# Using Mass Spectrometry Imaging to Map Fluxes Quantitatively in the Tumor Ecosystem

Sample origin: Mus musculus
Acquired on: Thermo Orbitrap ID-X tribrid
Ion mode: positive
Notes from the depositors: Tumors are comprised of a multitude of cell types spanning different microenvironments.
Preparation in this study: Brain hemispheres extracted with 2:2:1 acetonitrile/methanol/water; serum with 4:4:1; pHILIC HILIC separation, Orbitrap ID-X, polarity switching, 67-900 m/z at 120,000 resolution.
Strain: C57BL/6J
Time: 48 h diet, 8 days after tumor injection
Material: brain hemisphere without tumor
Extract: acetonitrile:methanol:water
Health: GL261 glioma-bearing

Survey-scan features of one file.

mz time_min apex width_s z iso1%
136.076 14.09 2.6e3 18 - -
193.998 14.12 4.6e4 38 - -
114.066 14.12 3.5e4 119 - -
259.966 14.12 2.4e4 125 - -
572.863 14.12 1.9e4 121 - -
128.954 14.12 1.3e4 26 - -
112.051 14.12 9.9e3 38 - -
270.148 14.12 9.2e3 46 - -
202.925 14.12 6.7e3 38 - -
220.932 14.12 6.3e3 36 - -
99.055 14.12 6.2e3 24 - -
83.060 14.12 5.7e3 10 - -
139.018 14.12 4.9e3 10 - -
130.050 14.12 4.2e3 10 - -
96.044 14.12 4.2e3 14 - -
144.066 14.12 4.1e3 36 - -
281.948 14.12 3.9e3 111 - -
125.071 14.12 3.9e3 24 - -
91.054 14.12 3.6e3 28 - -
151.061 14.12 3.5e3 50 - -
786.783 14.12 3.5e3 16 - -
152.071 14.12 3.3e3 67 - -
132.065 14.12 2.9e3 26 - -
110.071 14.12 2.7e3 36 - -
154.086 14.12 2.5e3 10 - -
299.959 14.15 6.1e3 121 - -
141.051 14.15 4.4e3 24 - -
163.133 14.15 4.4e3 14 - -
126.055 14.15 3.9e3 14 - -
111.092 14.15 3.5e3 30 - -
130.966 14.15 3.0e3 20 - -
97.991 14.18 4.0e3 12 - -
134.012 14.18 4.0e3 10 - -
137.046 14.18 3.2e3 24 - -
151.096 14.18 3.1e3 24 - -
83.060 14.25 6.0e3 8 - -
88.076 14.25 5.9e3 44 - -
130.050 14.25 4.3e3 48 - -
134.012 14.25 3.3e3 8 - -
69.033 14.25 3.1e3 48 - -
126.066 14.25 3.0e3 26 - -
123.055 14.28 3.8e4 84 - -
131.118 14.28 8.5e3 34 - -
161.050 14.28 5.8e3 16 - -
191.091 14.28 5.8e3 62 - -
113.071 14.28 3.8e3 8 - -
137.050 14.28 2.6e3 30 - -
500.830 14.28 2.3e3 26 - -
132.077 14.32 7.9e3 8 - -
104.107 14.32 6.6e3 14 - -
144.927 14.32 6.3e3 14 - -
139.018 14.32 5.3e3 10 - -
84.044 14.32 5.1e3 22 - -
116.071 14.32 4.9e3 54 - -
103.075 14.32 4.7e3 24 - -
89.060 14.32 4.6e3 12 - -
144.066 14.32 4.5e3 10 - -
130.086 14.32 3.5e3 10 - -
75.100 14.32 3.0e3 28 - -
203.139 14.32 2.7e3 72 - -
115.086 14.32 2.6e3 8 - -
118.065 14.32 2.4e3 24 - -
105.070 14.32 2.4e3 18 - -
114.091 14.35 7.8e3 28 - -
80.049 14.35 6.3e3 28 - -
618.803 14.35 3.3e3 74 - -
98.984 14.38 3.1e4 42 - -
157.028 14.38 6.5e3 22 - -
116.002 14.38 5.4e3 46 - -
120.024 14.38 5.0e3 26 - -
147.113 14.38 4.5e3 54 - -
141.051 14.38 4.5e3 12 - -
127.087 14.38 3.2e3 72 - -
114.055 14.38 2.9e3 34 - -
161.050 14.42 7.2e3 14 - -
83.060 14.42 5.2e3 32 - -
130.086 14.42 2.8e3 16 - -
194.085 14.45 2.7e4 48 - -
115.087 14.45 3.3e3 14 - -
125.107 14.45 2.5e3 74 - -
136.062 14.48 2.3e4 135 - -
72.081 14.48 6.3e3 28 - -
89.060 14.48 5.8e3 14 - -
132.102 14.48 4.8e3 82 - -
105.055 14.48 3.9e3 20 - -
86.096 14.48 3.6e3 48 - -
96.044 14.48 3.5e3 44 - -
123.040 14.48 3.1e3 48 - -
728.822 14.48 3.1e3 86 - -
112.076 14.48 2.7e3 8 - -
118.065 14.48 2.7e3 20 - -
128.082 14.48 2.5e3 38 - -
144.065 14.52 4.3e3 10 - -
171.149 14.52 3.6e3 36 - -
123.080 14.52 3.4e3 18 - -
239.967 14.52 3.2e3 125 - -
116.143 14.52 3.0e3 48 - -
124.039 14.52 2.9e3 32 - -
182.077 14.52 2.3e3 68 - -
151.087 14.52 2.3e3 36 - -
